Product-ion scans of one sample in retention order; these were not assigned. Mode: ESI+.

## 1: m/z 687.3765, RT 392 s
119.084 5
131.000 5
145.046 4
272.076 5
301.131 5
317.144 18
335.154 22
336.162 10
336.940 5
342.295 5
353.164 16
354.167 8
361.147 5
365.136 5
409.190 100
410.190 23
410.304 5
411.188 9
413.258 6
445.148 6
549.478 6
586.221 6

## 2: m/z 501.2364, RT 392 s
50.906 7
136.934 8
149.016 8
164.931 15
216.039 9
234.072 8
254.911 7
278.040 9
278.090 9
297.098 8
317.142 33
318.144 16
335.153 96
336.157 29
353.162 100
371.174 8
376.181 14
389.255 8
408.341 7
409.141 9
409.191 64
410.193 23

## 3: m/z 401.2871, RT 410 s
95.084 13
107.087 13
149.008 11
150.095 14
182.939 14
183.046 11
187.035 11
211.759 12
211.967 14
213.028 13
236.967 15
244.166 13
269.144 11
284.186 14
284.324 15
296.294 72
297.255 14
297.299 34
373.245 11
393.168 10
399.173 15
401.286 100

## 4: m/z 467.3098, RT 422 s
115.002 12
120.001 12
187.030 10
206.170 11
215.122 9
232.129 13
236.955 12
246.980 12
265.108 12
281.219 11
291.010 11
311.085 10
334.932 9
335.027 9
341.175 11
377.227 10
385.293 100
386.299 24
387.293 16
387.761 10
417.317 9
467.311 37

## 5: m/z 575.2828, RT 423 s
62.076 7
140.064 8
143.115 9
153.012 7
155.080 9
194.877 8
204.055 7
248.177 7
258.060 10
283.185 7
290.034 7
357.229 7
367.023 7
388.252 8
419.274 7
419.716 7
423.999 9
455.334 8
462.254 8
526.259 9
573.679 8
575.284 100

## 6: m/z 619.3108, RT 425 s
101.104 6
151.005 5
246.986 5
247.014 5
258.137 5
366.251 5
369.943 4
383.995 5
394.992 5
444.189 5
467.957 5
480.990 6
499.363 6
499.436 7
500.371 8
502.443 6
525.230 5
530.322 5
539.345 6
556.268 5
616.463 5
619.311 100

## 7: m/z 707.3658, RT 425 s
105.068 12
151.149 12
226.019 9
239.157 12
255.159 10
313.167 11
336.936 11
367.252 10
376.263 10
377.216 12
384.958 13
389.017 10
435.289 10
449.163 10
522.104 9
525.239 11
563.498 21
605.413 9
607.425 13
645.246 12
705.368 10
707.362 100

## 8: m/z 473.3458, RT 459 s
139.075 12
149.013 10
211.068 12
228.972 12
232.114 17
251.051 15
298.882 10
301.144 10
308.111 10
335.027 10
338.920 10
350.319 12
371.228 13
387.266 11
390.225 10
406.973 11
410.135 10
411.291 14
413.269 14
431.233 10
470.367 10
473.345 100

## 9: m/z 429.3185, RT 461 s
88.038 6
107.083 6
130.064 7
131.086 9
133.065 7
138.991 7
157.079 6
176.952 9
181.067 8
230.201 5
256.864 5
257.132 6
300.799 5
304.142 6
324.318 5
326.322 6
330.826 5
337.210 6
360.169 6
427.215 8
427.279 5
429.318 100

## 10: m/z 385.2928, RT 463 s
119.084 8
133.099 10
138.179 11
144.016 6
145.108 9
165.086 8
176.046 10
184.988 11
188.075 11
207.102 12
214.001 11
226.982 7
241.162 9
271.038 8
287.160 7
293.164 8
319.034 10
324.326 27
327.073 9
348.291 8
361.960 7
385.293 100

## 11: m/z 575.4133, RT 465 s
84.082 10
164.928 10
215.137 10
242.281 11
244.141 14
271.146 9
287.177 10
287.807 10
295.165 10
305.945 10
310.997 10
324.862 14
332.235 11
361.034 10
383.212 12
384.899 12
393.700 10
423.180 11
460.209 11
468.184 10
518.332 10
575.415 100

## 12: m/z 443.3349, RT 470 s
119.082 9
133.102 7
145.051 8
165.088 8
176.065 8
178.994 7
180.068 7
215.954 7
221.836 10
226.144 9
233.160 7
247.011 8
266.742 8
306.070 7
312.257 7
340.325 12
341.333 13
371.772 9
393.184 7
408.924 8
424.285 11
443.335 100

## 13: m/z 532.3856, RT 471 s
133.063 43
142.937 45
161.058 43
184.980 48
186.782 60
201.129 44
203.054 43
206.079 46
214.106 57
262.142 43
265.179 49
284.267 57
290.227 58
291.207 50
339.975 50
349.290 57
363.020 46
375.157 42
407.932 43
435.376 52
483.347 46
532.393 100

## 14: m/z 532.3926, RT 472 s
108.087 42
112.115 37
115.076 47
132.987 39
135.007 52
137.108 39
150.112 33
175.136 31
177.119 31
183.068 30
197.129 30
200.014 30
204.154 45
242.286 32
290.207 43
322.345 39
336.236 32
361.208 31
399.234 32
503.196 34
530.276 33
532.386 100

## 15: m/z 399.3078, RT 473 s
93.069 13
136.987 10
175.025 14
177.050 9
195.019 10
198.956 10
234.875 6
278.999 7
280.099 16
280.958 12
288.114 11
290.217 10
315.105 7
319.031 17
322.341 7
343.216 7
353.243 10
355.215 9
359.020 7
366.418 6
397.223 8
399.309 100

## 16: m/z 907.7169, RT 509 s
87.048 7
157.118 7
162.077 6
164.007 6
174.202 7
209.016 6
242.952 6
461.979 6
463.849 8
465.354 100
465.423 7
466.354 33
466.401 9
467.361 11
578.200 6
600.480 7
654.767 6
711.752 7
762.170 6
765.296 8
794.434 7
813.157 6

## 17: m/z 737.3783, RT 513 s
99.078 13
120.991 18
164.010 53
177.167 15
212.086 14
230.159 14
232.163 12
240.953 17
344.169 21
376.330 16
416.225 13
466.367 15
577.516 21
597.498 13
599.503 29
600.501 15
653.381 14
679.424 100
680.421 18
681.432 29
697.471 18
735.469 14

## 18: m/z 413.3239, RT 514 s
135.005 8
145.048 6
202.100 5
219.073 7
279.192 6
281.188 11
284.009 4
288.769 10
301.141 7
301.248 4
315.348 7
319.258 8
327.073 5
341.263 6
345.241 6
351.906 6
353.317 3
371.169 6
371.255 5
403.467 4
407.687 7
413.323 100

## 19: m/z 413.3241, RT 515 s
85.027 7
95.086 7
99.080 7
143.108 9
165.053 6
172.060 9
176.073 4
181.024 9
185.072 8
187.173 6
211.933 6
234.199 4
250.900 6
281.038 6
299.126 4
311.291 4
315.077 4
327.073 4
357.203 6
358.895 5
369.246 6
413.322 100

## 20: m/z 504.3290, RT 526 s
79.018 14
107.045 16
125.062 14
148.116 13
163.114 25
178.117 26
180.893 13
181.053 14
184.889 18
197.080 15
208.130 13
216.103 21
218.118 19
236.127 30
237.132 15
272.118 13
329.158 24
332.182 25
392.207 33
394.213 17
444.313 25
504.330 100

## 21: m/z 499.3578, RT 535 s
109.061 15
123.067 15
173.013 13
191.182 20
239.065 15
241.196 12
252.123 12
254.134 11
303.163 14
329.190 10
330.147 11
335.219 33
336.223 11
343.205 11
357.154 11
360.226 12
390.217 15
399.254 11
413.317 14
439.033 11
496.308 13
499.360 100

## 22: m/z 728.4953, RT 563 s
115.076 11
117.089 20
120.972 14
173.115 13
175.138 11
186.124 37
215.148 16
233.171 21
242.838 11
273.189 11
323.856 12
324.153 12
423.265 11
527.408 11
580.061 13
590.523 14
591.530 30
679.456 15
685.435 100
686.437 54
725.346 11
728.496 47

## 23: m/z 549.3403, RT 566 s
85.033 28
121.064 23
123.078 30
123.118 27
139.078 42
149.062 25
167.073 23
167.103 28
180.108 25
184.064 24
185.086 69
206.090 24
211.103 23
259.125 25
265.074 22
369.139 21
376.181 23
379.214 22
434.248 21
437.213 70
491.336 60
549.338 100

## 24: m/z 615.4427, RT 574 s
176.039 12
184.887 14
193.078 13
200.856 9
209.083 10
237.074 10
240.246 9
242.281 10
267.151 13
268.266 13
284.150 9
302.159 11
307.825 10
326.182 9
369.239 10
421.048 10
434.978 10
438.283 11
547.386 12
547.828 16
575.676 10
615.444 100

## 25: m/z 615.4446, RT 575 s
102.958 15
115.077 10
135.081 9
184.891 8
216.097 10
223.147 9
247.136 8
294.200 9
299.068 11
299.154 10
327.171 10
340.207 11
353.236 9
387.149 8
426.245 8
532.815 9
546.363 9
558.413 9
559.320 11
612.885 10
613.944 9
615.445 100

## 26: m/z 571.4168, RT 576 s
86.098 14
122.064 15
130.089 13
135.001 14
153.093 11
221.044 13
238.073 13
255.093 11
256.215 13
261.145 12
278.027 9
344.776 11
345.163 14
370.991 10
488.365 11
524.283 10
528.358 12
569.331 9
569.388 13
569.440 10
569.552 21
571.422 100

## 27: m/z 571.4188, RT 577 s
82.950 11
127.039 12
158.963 11
181.048 11
182.079 11
195.024 11
213.086 11
221.138 12
225.224 11
284.295 15
284.810 12
285.807 11
288.191 12
311.298 10
403.208 11
437.173 11
439.025 14
461.289 11
515.326 10
524.305 11
569.575 14
571.419 100

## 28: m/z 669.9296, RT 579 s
87.043 22
132.101 23
137.103 11
199.104 10
200.122 9
203.129 20
215.157 10
227.130 24
227.156 9
229.142 18
234.175 9
241.218 9
293.177 15
323.184 9
359.208 10
391.272 15
397.218 21
415.242 11
419.255 9
473.260 9
653.467 10
669.934 100

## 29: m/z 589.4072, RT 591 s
87.050 11
118.101 11
175.108 13
188.102 11
196.147 11
199.130 100
200.141 15
226.117 13
228.160 16
286.146 22
307.114 18
322.166 13
327.328 21
378.251 13
413.264 31
414.265 19
418.307 14
453.263 14
475.286 13
565.376 12
574.402 12
587.548 14

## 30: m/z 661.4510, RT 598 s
87.044 19
138.062 15
157.118 38
175.957 15
203.127 15
229.143 16
261.164 15
273.212 21
398.110 16
429.101 16
453.288 16
495.263 22
521.391 16
551.319 25
607.396 37
608.394 25
653.339 15
657.339 16
658.424 39
659.463 54
659.629 18
661.453 100

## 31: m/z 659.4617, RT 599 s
154.093 9
174.126 10
193.089 10
207.153 10
223.139 18
273.123 11
287.685 9
343.300 10
352.794 11
353.201 12
381.286 14
417.206 9
466.332 12
495.269 11
547.380 9
577.456 11
578.462 12
599.433 38
599.506 10
600.441 10
657.419 14
659.457 100

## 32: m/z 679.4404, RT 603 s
108.969 12
117.094 12
188.907 11
211.097 12
222.088 13
239.090 21
241.103 11
310.328 11
333.206 13
404.722 12
450.318 13
495.268 12
504.289 14
551.335 12
566.394 12
577.453 12
607.394 12
621.418 12
677.411 51
677.489 19
677.590 14
679.439 100

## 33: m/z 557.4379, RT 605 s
135.007 7
146.108 5
180.976 5
185.885 6
208.890 5
213.092 5
229.122 5
270.975 5
285.800 5
304.819 7
309.201 7
342.770 7
386.229 6
446.348 5
499.488 6
502.342 6
531.379 7
536.966 5
541.434 5
554.880 6
555.389 9
557.440 100

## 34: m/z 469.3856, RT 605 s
80.946 7
103.016 5
142.056 6
162.051 4
162.907 5
164.145 7
221.963 5
224.884 5
242.950 5
249.158 3
262.834 5
276.997 5
284.039 4
284.196 4
284.809 4
286.301 4
303.089 4
393.266 6
441.811 4
466.379 7
467.195 4
469.386 100

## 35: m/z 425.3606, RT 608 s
84.082 4
119.086 2
134.973 1
165.943 3
184.883 2
186.798 3
205.868 2
257.221 3
276.227 2
299.285 5
315.137 2
325.199 2
336.283 2
341.689 1
371.136 2
381.199 2
382.030 1
422.992 1
423.319 3
425.361 100

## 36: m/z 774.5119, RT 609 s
117.088 7
175.137 7
195.149 6
232.978 8
260.176 7
295.116 9
316.151 8
317.151 7
334.165 23
335.172 9
351.224 8
585.374 7
637.482 7
672.785 6
679.464 8
714.492 13
714.992 7
715.495 7
735.506 8
771.987 8
772.502 17
774.512 100

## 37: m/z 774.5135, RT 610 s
106.042 11
117.092 12
158.128 10
185.120 10
280.688 11
319.233 12
332.155 11
334.175 20
352.167 11
406.243 10
422.220 12
503.316 10
535.456 12
605.382 13
649.397 12
662.388 13
712.477 15
715.514 16
771.505 10
772.017 14
772.493 25
774.514 100

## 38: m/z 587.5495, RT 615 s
163.146 10
177.082 12
177.096 14
178.092 11
178.902 11
193.048 12
202.981 12
211.063 31
282.293 10
287.147 11
328.110 12
333.200 10
335.225 12
345.142 10
391.279 10
419.240 14
474.306 10
479.259 25
525.335 12
531.367 17
582.143 10
587.549 100

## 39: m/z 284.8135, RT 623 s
104.052 14
119.073 19
121.073 12
130.064 24
133.053 12
147.067 12
164.079 13
173.091 12
175.061 100
176.067 13
186.055 87
186.082 14
187.060 38
188.072 37
189.079 12
202.086 15
211.137 12
220.878 21
243.123 12
259.816 14
269.139 15
283.228 12

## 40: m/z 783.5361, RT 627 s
87.045 67
117.088 48
145.085 44
154.093 30
177.113 33
195.032 28
200.122 50
203.124 41
229.142 100
230.142 29
239.916 31
243.157 28
258.156 57
261.170 70
280.991 28
316.705 27
319.210 34
457.271 35
591.483 32
615.923 32
617.893 27
783.526 65

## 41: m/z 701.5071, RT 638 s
107.981 15
157.118 20
177.067 13
200.127 15
221.259 15
254.144 14
256.928 15
344.125 17
345.111 15
416.974 15
451.267 14
459.258 15
466.340 20
522.403 16
526.464 15
563.499 22
588.345 15
589.381 14
649.467 14
698.445 22
699.443 20
701.507 100

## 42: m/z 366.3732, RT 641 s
63.992 35
69.935 46
93.067 55
95.084 62
118.062 55
138.155 100
144.094 63
157.099 55
181.160 49
184.191 42
184.896 44
186.931 40
198.188 64
279.202 51
279.261 49
281.191 35
282.958 33
324.324 37
325.206 34
325.364 52
349.326 53
351.981 42

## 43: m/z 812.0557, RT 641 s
87.043 56
117.095 18
145.089 35
200.118 100
203.131 63
233.175 20
258.166 40
261.169 32
271.214 24
287.227 20
341.169 23
342.207 26
342.788 19
387.183 18
544.797 20
575.499 19
628.958 18
790.904 19
794.406 23
796.409 20
808.512 22
812.054 41

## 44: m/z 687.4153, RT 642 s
111.046 12
117.088 9
134.997 10
164.010 20
216.926 12
227.966 9
263.140 11
272.169 9
292.130 10
324.297 9
379.927 9
417.370 9
457.336 10
463.303 9
545.448 10
549.491 15
564.470 9
572.338 10
576.502 11
603.438 9
685.434 39
687.419 100

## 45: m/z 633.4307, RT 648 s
105.035 11
158.963 11
162.973 12
177.116 14
184.889 11
198.134 12
202.088 11
242.850 13
265.200 11
297.148 11
320.095 12
341.273 11
409.190 14
462.316 11
503.404 13
521.303 39
522.315 14
523.299 11
523.338 13
572.016 12
631.408 50
633.430 100

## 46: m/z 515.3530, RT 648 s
83.086 18
135.000 14
144.060 18
151.075 13
176.062 17
177.168 13
190.904 15
215.025 17
219.073 14
256.261 21
273.194 16
283.251 14
284.806 15
350.188 15
354.808 15
363.780 27
433.348 13
447.351 16
457.410 18
513.359 15
513.500 42
515.353 100

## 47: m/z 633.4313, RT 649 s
117.092 10
118.049 8
140.068 10
238.115 9
244.940 8
298.992 10
310.320 10
351.164 9
391.108 10
409.176 8
410.219 8
447.276 9
469.328 8
505.338 12
506.031 11
508.314 8
521.302 22
522.310 25
523.371 9
630.403 8
631.401 20
633.431 100

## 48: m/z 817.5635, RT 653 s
141.096 18
145.082 20
171.102 18
244.844 23
257.030 21
268.820 18
268.957 19
283.116 27
306.185 23
322.288 18
341.120 20
380.167 19
637.116 19
707.517 20
755.541 20
757.580 24
763.364 23
814.535 51
815.037 36
815.543 84
816.037 33
817.566 100

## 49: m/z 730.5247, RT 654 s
115.070 18
133.088 21
157.123 78
177.119 21
178.123 18
205.109 26
206.140 62
233.177 22
255.143 19
307.256 19
382.212 22
519.259 22
524.103 18
553.396 26
560.513 25
603.539 19
618.590 21
645.784 22
691.015 19
727.965 48
728.504 63
730.525 100

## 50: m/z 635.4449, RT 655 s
101.076 6
103.133 5
134.091 6
169.079 5
185.082 7
249.054 6
286.889 7
296.093 5
312.038 6
327.323 5
411.192 5
449.228 6
496.332 5
521.302 12
523.320 22
524.321 9
568.996 5
610.212 6
632.409 9
632.685 6
633.433 67
635.445 100

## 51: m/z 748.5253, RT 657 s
87.046 14
135.000 14
157.126 14
162.051 15
176.067 15
186.125 13
190.978 15
211.068 18
214.266 13
217.106 14
228.091 14
228.199 13
247.241 15
294.219 17
340.212 15
546.288 14
553.388 18
576.405 13
666.559 25
688.511 30
689.520 14
748.531 100

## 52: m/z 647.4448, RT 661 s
135.005 9
150.032 7
159.124 9
176.062 8
211.064 8
216.925 6
226.943 8
290.989 8
302.218 7
304.155 9
327.980 8
356.981 10
365.152 8
378.230 9
406.223 12
417.987 8
509.145 7
535.311 7
536.308 8
540.265 7
645.481 14
647.444 100

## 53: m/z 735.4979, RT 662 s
120.964 13
140.959 10
163.076 12
202.994 10
217.951 10
218.874 10
226.954 14
239.091 46
239.129 11
257.099 24
293.171 10
295.141 10
369.223 10
437.773 10
479.323 10
480.973 10
501.311 11
623.381 12
673.519 11
731.527 33
733.485 33
735.499 100

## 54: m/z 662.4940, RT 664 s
117.092 13
196.023 9
217.083 9
226.952 15
274.199 9
350.249 9
371.068 9
420.311 10
448.309 10
457.064 9
473.806 9
523.492 10
525.211 11
525.489 9
550.379 14
551.314 9
591.263 11
598.467 9
601.472 9
659.522 16
660.485 9
662.495 100

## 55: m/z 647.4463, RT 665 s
132.101 12
149.065 16
188.109 12
190.123 26
193.054 17
211.062 50
212.062 14
229.073 38
286.144 35
286.217 11
304.156 20
318.180 12
322.156 13
365.201 15
475.309 11
476.295 15
535.334 20
536.330 15
537.344 20
587.423 23
588.425 12
647.444 100

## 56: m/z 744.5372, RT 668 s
90.985 10
91.053 9
107.963 9
120.967 12
164.007 18
175.038 11
177.098 10
194.015 11
226.951 9
233.084 9
308.157 10
308.185 12
316.985 11
497.682 14
599.501 13
632.418 12
685.517 11
698.494 9
699.448 10
701.433 21
742.524 27
744.540 100

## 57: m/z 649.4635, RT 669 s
75.911 4
95.087 4
121.103 4
167.070 4
169.085 5
176.065 8
211.062 6
213.076 13
214.078 5
303.165 4
378.219 5
423.199 9
424.211 4
425.198 5
477.319 7
535.323 6
536.330 5
537.343 12
538.345 12
589.443 8
647.446 44
649.465 100

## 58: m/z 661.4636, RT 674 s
140.905 15
148.933 17
175.035 21
200.121 23
203.181 16
215.122 14
252.170 14
297.046 14
297.205 26
298.219 14
304.978 18
308.148 29
392.888 14
407.329 15
477.316 16
478.323 21
493.239 14
549.355 17
599.478 16
648.916 16
659.475 19
661.463 100

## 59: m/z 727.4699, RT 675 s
87.048 24
117.088 26
120.003 22
158.963 23
164.015 22
177.124 22
220.954 22
226.950 32
250.147 33
287.182 24
294.132 64
308.156 32
312.140 32
321.096 29
330.963 23
337.691 21
356.069 24
459.220 23
660.988 24
681.475 40
685.430 100
727.460 38

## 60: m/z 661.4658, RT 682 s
95.088 16
171.982 14
187.144 14
191.111 15
227.096 13
301.155 13
309.173 14
320.866 15
412.761 14
434.243 17
464.969 14
478.326 14
523.465 15
527.013 17
546.372 16
549.334 35
604.459 13
607.373 17
626.827 15
658.505 100
659.499 57
661.466 74

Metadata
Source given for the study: Homo sapiens
Mass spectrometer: maXis
Preparation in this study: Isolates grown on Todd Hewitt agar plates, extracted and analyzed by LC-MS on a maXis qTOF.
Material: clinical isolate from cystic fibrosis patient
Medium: Todd Hewitt agar
Project: CF Strains Todd Hewitt Agar
Tags: Cystic fibrosis, bacterial isolates
